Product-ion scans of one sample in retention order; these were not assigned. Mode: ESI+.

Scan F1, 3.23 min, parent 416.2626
strong (>30%): 129.103 156.078 173.131 200.140 201.127 284.127 383.278
medium (5-30%): 120.081 132.102 228.136 229.125 256.134 270.194 286.135 355.212 355.286 362.246 376.709

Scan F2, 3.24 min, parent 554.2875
strong (>30%): 161.094 173.131 189.089 201.128 215.144 267.138
medium (5-30%): 120.082 129.104 166.088 171.078 171.113 187.144 200.143 272.128 288.158 318.149 436.773 484.326

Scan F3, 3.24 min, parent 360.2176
strong (>30%): 120.083 130.068 132.103 136.075 141.103 143.120 154.158 156.102 171.120 201.126
medium (5-30%): 132.081 215.144 239.098 253.170 290.145 296.885 314.381 345.102

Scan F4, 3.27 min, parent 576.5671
strong (>30%): 101.073 187.111 207.115 213.165 215.139 227.101 229.155 243.139 244.133 247.124 263.148 272.165 332.182 342.231 343.161 416.253 529.708
medium (5-30%): 129.108

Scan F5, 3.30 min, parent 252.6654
strong (>30%): 120.082 129.104 130.065 234.943
medium (5-30%): 125.006 132.057 152.147 153.953 180.053 185.927 187.050 195.917 198.930 214.192 216.926 218.937 230.928 251.105

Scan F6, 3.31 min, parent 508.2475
strong (>30%): 116.071 120.083 129.102 136.075 159.094 166.091 169.100 173.127 180.061 201.125 202.083 229.157 230.079 230.160 328.121 343.149 388.183 439.265

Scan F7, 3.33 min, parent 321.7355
strong (>30%): 130.087 143.119 147.114 199.183 227.179 246.183
medium (5-30%): 120.081 129.103 130.065 144.122 148.115 171.113 185.167 200.184 213.163 228.181 247.188 260.912

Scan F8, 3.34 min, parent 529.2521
strong (>30%): 263.143
medium (5-30%): 120.081 189.127 201.127 215.143 229.155 243.112 264.147 384.189 385.249 387.693 398.186 398.685 411.212 446.719 457.712 466.207 486.754

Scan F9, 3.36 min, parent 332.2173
strong (>30%): 110.070 120.081 136.076 169.131 201.127 209.106 235.119 236.091 287.092 306.155 327.134
medium (5-30%): 93.047 173.130 218.083 251.948 259.103 292.781 294.189

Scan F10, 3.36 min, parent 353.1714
strong (>30%): 102.055 110.074 113.072 120.082 121.084 160.046 166.090 191.117 225.099 255.141 264.085 307.143 310.084 314.141 316.682 326.142 329.158 337.151

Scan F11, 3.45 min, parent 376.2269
strong (>30%): 104.054 120.082 263.143
medium (5-30%): 129.108 130.065 136.081 150.130 165.104 170.095 180.040 212.096 217.139 231.115 260.138 261.150 268.069 294.898 358.892

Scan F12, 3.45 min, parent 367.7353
strong (>30%): 102.054 120.080 129.103 130.074 136.079 157.134 166.062 235.124 241.139 294.180 306.812 307.154 331.170 344.123 345.161
medium (5-30%): 270.152 280.154 295.180

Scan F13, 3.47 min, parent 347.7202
strong (>30%): 110.072 223.158 251.154
medium (5-30%): 120.081 129.108 132.102 136.077 178.132 190.113 197.130 206.132 238.123 242.151 268.176 277.174 314.152 322.191 344.173

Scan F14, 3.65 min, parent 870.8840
strong (>30%): 406.662 866.881 867.660 868.425 868.500 870.883
medium (5-30%): 207.095 442.236 561.294 693.773 715.692 809.954 844.641 856.904 859.660 861.146 867.930 868.757

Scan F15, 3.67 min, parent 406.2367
strong (>30%): 132.104 155.085 177.117 213.124 249.160 252.134 308.341 326.795 328.139 332.784 333.950 342.894 345.183 360.192 360.687 364.180 365.865 391.275

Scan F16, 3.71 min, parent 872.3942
strong (>30%): 143.124 231.112 473.239 498.703 528.280 561.761 613.944 760.143 861.889 862.877 863.877 865.223 868.636 869.891 870.117 870.364 870.880 872.395

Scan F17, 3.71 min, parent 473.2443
strong (>30%): 120.083 201.125 215.141
medium (5-30%): 110.076 129.106 132.103 169.099 195.149 202.128 211.141 216.149 228.133 229.123 231.116 239.132 245.182 269.163 326.785

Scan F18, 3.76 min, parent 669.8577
strong (>30%): 120.081 166.085 168.040 173.090 215.142 263.144 300.156 313.159 314.166 377.196 458.250 487.259 538.701 539.257 576.233 606.647 655.412 656.412

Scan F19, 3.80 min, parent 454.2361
strong (>30%): 120.080 132.102 197.135 229.157 230.078 272.160 343.166 370.895
medium (5-30%): 201.129 202.086 213.165 231.081 270.104 277.123 334.107 344.175 361.678 370.145

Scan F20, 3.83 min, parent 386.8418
strong (>30%): 120.082 132.102 136.077 214.095 223.109 245.177 262.119 266.773 301.146 321.129 327.667 331.145 333.158 340.132 351.139 354.081 367.172 374.176

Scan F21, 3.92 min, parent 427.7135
strong (>30%): 335.651 369.187 383.686 392.192 392.695 404.202 427.715
medium (5-30%): 159.092 170.061 187.085 270.101 326.150 336.153 344.186 348.917 369.688 384.194 419.207

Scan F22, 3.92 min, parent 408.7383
strong (>30%): 129.105 132.079 166.087 203.143 214.092 215.122 233.941 249.119 269.170 272.182 297.160 300.167 310.364 333.092 334.860 365.213 370.884 388.891

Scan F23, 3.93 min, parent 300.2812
strong (>30%): 120.083 130.070 134.943 140.146 141.149 144.083 210.000 212.923 223.054 263.731 266.953 269.923 300.280
medium (5-30%): 103.057 186.047 264.237 274.902 280.904

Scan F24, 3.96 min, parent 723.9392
strong (>30%): 229.156 230.161 316.152 401.241 429.236 509.828 510.319
medium (5-30%): 117.077 289.162 430.246 490.837 558.017 573.139 609.779 654.292 681.659 721.767 723.942

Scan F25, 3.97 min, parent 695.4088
strong (>30%): 199.083 202.102 279.136 312.668 389.144 413.268 443.685 507.914 515.250 534.644 595.673 604.365 619.355 657.988 684.338 685.645 693.322 693.720

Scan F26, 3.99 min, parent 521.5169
strong (>30%): 120.079 226.210 229.155 263.141 314.078 383.161 392.193 408.189 424.486 441.495 442.495 451.494 457.810 480.486 489.691 498.507 507.501 518.274

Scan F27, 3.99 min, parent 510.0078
strong (>30%): 119.049 120.080 130.063 169.140 201.127 280.344 384.143 390.185 395.827 402.886 406.907 433.226 437.898 443.149 470.376 478.286 484.530 508.277

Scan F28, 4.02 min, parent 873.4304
strong (>30%): 501.187 572.227 643.271 644.264
medium (5-30%): 203.068 226.128 229.150 231.058 279.136 409.227 485.177 502.185 517.214 573.218 756.351 803.172 856.126 860.365

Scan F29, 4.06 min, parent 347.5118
strong (>30%): 114.094 130.066 159.094 159.113 217.102 219.909 246.859 293.814 294.135 303.957 305.137 306.142 312.130 313.162 320.138 332.652 334.150 339.670

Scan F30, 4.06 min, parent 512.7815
strong (>30%): 159.093 159.113 160.119 173.132 187.109 272.176 373.194 411.722 419.728 511.258
medium (5-30%): 120.082 203.144 374.189 395.166 411.219 412.191 414.250 454.770

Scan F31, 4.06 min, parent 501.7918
strong (>30%): 132.109 143.086 159.092 159.117 166.093 187.109 201.126 203.139 282.146 315.170 316.220 357.194 373.192 391.866 397.186 410.239 412.652 486.268

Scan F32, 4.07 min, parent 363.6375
strong (>30%): 130.065 170.060 171.064 296.051
medium (5-30%): 116.071 268.766 278.051 279.887 283.900 289.941 297.905 300.090 312.936 322.128 328.889 337.151 338.915 356.921

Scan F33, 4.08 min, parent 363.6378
strong (>30%): 130.067 142.159 170.064 243.165 286.091 309.135 320.904 338.919 339.918 340.125 348.105
medium (5-30%): 129.080 163.006 266.894 289.928 319.889 330.374 359.203

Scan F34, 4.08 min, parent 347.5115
strong (>30%): 120.082 159.114 162.943 167.084 195.936 230.133 265.018 269.923 276.148 284.954 285.008 288.165 290.087 299.904 314.854 325.135 325.670 329.884

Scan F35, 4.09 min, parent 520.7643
strong (>30%): 104.056 147.073 166.087 297.124 298.130 339.865 356.166 395.689 431.694 433.496 442.496 442.994 451.496 480.484 485.264 498.495 507.499 520.761

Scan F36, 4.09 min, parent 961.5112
strong (>30%): 430.250 458.246 959.972
medium (5-30%): 168.063 359.165 459.244 555.313 556.223 583.813 584.313 655.993 730.371 773.568 798.705 843.878 858.288 873.538 959.652

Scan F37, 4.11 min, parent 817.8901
strong (>30%): 135.007 173.085 185.105 187.147 263.135 331.178 412.264 431.243 486.275 557.342 557.435 558.347 683.573 690.443 728.576 772.251 803.425 815.480

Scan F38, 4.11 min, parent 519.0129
strong (>30%): 120.064 120.082 166.091 229.158 309.201 395.483 400.884 424.471 442.500 458.185 462.352 462.737 486.969 507.508 512.775 513.276 517.241
medium (5-30%): 459.685

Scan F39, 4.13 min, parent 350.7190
strong (>30%): 118.086 121.090 201.124 202.127 203.130 229.120 230.937 232.939 260.916 263.084 266.988 285.129 290.230 295.228 302.903 310.880 320.913 342.209

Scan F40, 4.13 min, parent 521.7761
strong (>30%): 120.081 245.126 245.146 279.179 451.496
medium (5-30%): 217.137 263.141 329.705 371.705 396.853 435.245 461.240 480.988 486.319 492.289 507.498 512.770 519.244

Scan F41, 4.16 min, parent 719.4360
strong (>30%): 215.146 228.133 246.089 247.107 359.177 412.292 440.279 458.249 472.262 544.332 571.332 572.339 574.345 603.026 704.217 714.436
medium (5-30%): 227.109 445.275

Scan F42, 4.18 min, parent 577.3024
strong (>30%): 132.101 183.091 215.157 270.112 272.162 282.126 452.790 455.700 468.479 488.204 507.520 508.696 517.821 518.206 518.750 527.818 574.808 575.320

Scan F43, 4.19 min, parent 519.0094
strong (>30%): 150.977 229.138 263.142 270.201 282.179 398.369 421.847 422.498 433.499 442.492 443.086 447.310 451.494 480.984 498.498 507.499 516.728 517.220

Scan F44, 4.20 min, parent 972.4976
strong (>30%): 103.865 643.254 756.350 855.422
medium (5-30%): 173.096 366.135 460.236 582.232 661.694 748.751 749.622 759.314 855.504 856.410 862.655 892.004 894.550 970.905

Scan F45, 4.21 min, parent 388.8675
strong (>30%): 163.093 259.045 260.912 266.130 268.218 288.814 290.905 292.884 294.166 302.823 309.915 316.899 328.380 334.869 336.176 338.208 340.162 358.159

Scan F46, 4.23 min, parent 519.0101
strong (>30%): 115.089 197.083 216.144 324.203 357.658 375.239 395.485 402.359 424.478 430.706 442.675 451.495 451.999 459.685 460.496 489.326 507.506 510.294

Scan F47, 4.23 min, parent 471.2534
strong (>30%): 120.080 273.196 300.928 344.880 352.173 362.849 375.652 390.893 392.130 392.157 397.365 405.800 417.265 427.824 428.856 429.027 445.485 449.278

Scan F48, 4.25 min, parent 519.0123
strong (>30%): 185.063 195.121 231.043 346.212 367.874 381.169 389.855 399.828 403.134 406.863 409.932 415.824 424.472 480.498 489.476 498.484 507.502 507.980

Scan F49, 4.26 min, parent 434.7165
strong (>30%): 227.070 306.934 310.908 312.943 322.871 329.156 347.205 353.183 353.871 363.979 365.865 387.850 391.882 394.854 399.355 413.748 427.182 434.717

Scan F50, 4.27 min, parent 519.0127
strong (>30%): 261.208 311.368 332.203 377.223 379.860 390.197 410.161 428.829 442.486 451.501 463.834 477.320 480.500 481.399 487.654 490.004 498.490 507.509

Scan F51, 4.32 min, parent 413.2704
strong (>30%): 136.075 191.876 256.883 265.086 274.902 285.143 291.866 292.911 310.918 334.868 352.875 370.886 371.889
medium (5-30%): 226.156 289.000 345.901 358.118 368.892

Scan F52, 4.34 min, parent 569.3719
strong (>30%): 229.158
medium (5-30%): 201.125 263.148 275.212 333.707 342.201 346.149 419.256 440.327 451.309 456.312 456.344 457.326 463.002 491.799 507.493 532.175 549.256

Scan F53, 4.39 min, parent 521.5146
strong (>30%): 120.086 173.131 337.864 373.907 398.806 431.198 433.528 442.977 451.505 489.499 498.494 507.520 509.014 510.519
medium (5-30%): 141.067 404.386 451.986 452.494

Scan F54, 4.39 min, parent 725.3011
strong (>30%): 127.087 159.094 160.100 199.184 298.682 426.150 534.929 613.215 625.731 725.304
medium (5-30%): 120.083 296.169 346.186 444.243 470.851 576.288 625.323 723.776

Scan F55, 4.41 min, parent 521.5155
strong (>30%): 166.091 207.112 268.140 356.200 368.878 369.842 369.881 410.790 411.363 425.928 433.503 435.997 442.495 451.503 477.725 480.489 498.493 507.505

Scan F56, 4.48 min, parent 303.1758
strong (>30%): 101.047 130.065 132.102 134.938 144.085 172.079 172.110 191.943 200.160 203.919 212.923 220.934 221.113 231.109 238.913 244.924 260.918 296.166

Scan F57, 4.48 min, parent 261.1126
strong (>30%): 133.978 200.929 218.937 231.924 236.948 256.957
medium (5-30%): 106.960 115.970 116.937 153.068 164.941 175.938 183.960 194.913 210.924 220.878 221.929 237.954

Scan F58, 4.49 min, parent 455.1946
strong (>30%): 115.049 209.119 231.155 271.173 291.064 296.171 303.121 320.897 327.098 331.877 344.884 359.885 371.382 372.884 385.892 389.843 404.190 455.193

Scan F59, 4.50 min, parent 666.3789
strong (>30%): 166.093 173.093 231.167 246.094 313.232 359.178 367.202 369.196 458.262 465.271 503.863 539.454 542.801 569.695 572.363 581.800 608.841 643.862

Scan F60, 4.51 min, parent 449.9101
strong (>30%): 145.095 177.088 211.135 231.137 298.341 322.907 338.878 359.171 362.023 363.201 377.394 378.930 395.352 414.866 416.851 419.712 437.761 447.306

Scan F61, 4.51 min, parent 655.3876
strong (>30%): 201.128 212.111 246.094 319.205 359.177 442.275 443.268 458.245 462.844 472.261 509.279 517.305 543.342 571.335 572.351 577.282 603.646 623.386

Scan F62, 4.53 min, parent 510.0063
strong (>30%): 184.084 194.912 227.175 370.881 380.322 388.897 389.309 389.902 404.878 414.222 424.853 430.132 446.860 451.893 458.304 467.316 485.736 495.212

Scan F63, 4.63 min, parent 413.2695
strong (>30%): 166.090 257.890 263.930 276.912 284.887 294.901 316.857 320.890 328.903 334.866 335.877 336.891 350.883 352.880 355.325 368.889 370.888 392.315

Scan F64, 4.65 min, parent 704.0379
strong (>30%): 137.080 174.090 229.160 233.138 247.073 435.249 511.275 523.315 523.780 572.444 581.997 605.320 615.009 644.014 645.020 661.382
medium (5-30%): 641.955 665.323

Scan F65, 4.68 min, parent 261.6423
strong (>30%): 200.927 218.940 236.950
medium (5-30%): 115.968 124.977 133.980 142.986 162.937 164.930 168.079 172.967 191.945 193.003 199.960 208.929 222.932 230.937 238.951

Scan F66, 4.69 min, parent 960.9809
strong (>30%): 120.084 133.033 136.077 203.073 214.119 288.926 373.222 377.190 394.178 406.165 409.162 417.196 475.227 512.797 536.205 595.377 687.382 941.062

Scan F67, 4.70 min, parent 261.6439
strong (>30%): 144.000 200.928 212.919 218.937 219.935 236.951 254.964
medium (5-30%): 107.049 120.080 133.979 143.983 154.987 182.986 202.924 203.919 233.922 237.950 259.967

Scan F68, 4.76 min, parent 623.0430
strong (>30%): 166.070 295.126 366.162 395.677 409.863 429.872 477.999 492.328 494.840 501.285 503.761 525.270 525.767 540.008 540.055 545.294 558.798 623.038

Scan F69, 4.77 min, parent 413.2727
strong (>30%): 86.098 132.093 256.916 276.896 278.155 292.907 316.854 320.861 320.886 330.070 334.875 350.882 351.852 352.878 360.876 369.892 371.018 388.897

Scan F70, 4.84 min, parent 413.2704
strong (>30%): 260.884 300.904 316.857 334.864 352.870 356.207 357.975 370.887 388.904
medium (5-30%): 119.088 253.872 290.884 301.858 337.867 350.875 356.861 379.112 403.174

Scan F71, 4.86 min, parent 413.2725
strong (>30%): 273.874 292.906 310.915 314.855 316.856 335.870 352.872 368.891 370.885 372.872
medium (5-30%): 254.037 323.225 325.110 332.876 334.866 350.931 353.880 354.882

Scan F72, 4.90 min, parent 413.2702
strong (>30%): 124.018 154.940 251.137 262.932 277.873 292.915 307.904 312.903 314.853 317.852 332.867 334.863 340.360 352.881 354.939 368.897 370.886 389.914

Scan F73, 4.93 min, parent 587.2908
strong (>30%): 120.083 136.082 137.085 197.136 225.116 348.192 366.147 406.867 467.807 472.835 483.821 484.802 493.283 505.804 513.221 532.795 542.616 579.522

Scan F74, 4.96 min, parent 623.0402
strong (>30%): 313.116 434.817 477.999 493.955 540.013 558.025 623.042
medium (5-30%): 185.136 245.096 333.961 348.920 443.253 483.882 485.420 503.761 510.294 541.013 615.646

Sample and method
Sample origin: Homo sapiens
Acquired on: maXis
Study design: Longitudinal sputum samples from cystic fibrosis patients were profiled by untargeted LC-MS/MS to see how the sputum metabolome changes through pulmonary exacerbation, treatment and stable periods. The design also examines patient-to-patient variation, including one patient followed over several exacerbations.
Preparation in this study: Sputum extracted sequentially with ethyl acetate then methanol, dried and redissolved in methanol. Bruker maXis qTOF, water/acetonitrile gradient with 0.1% formic acid, 840 s run, positive ion data-dependent MS/MS.
Sample: extract: ethyl acetate then methanol; clinical group: cystic fibrosis; method: Bruker maXis qTOF, positive mode, LC-MS/MS; material: sputum
Dataset: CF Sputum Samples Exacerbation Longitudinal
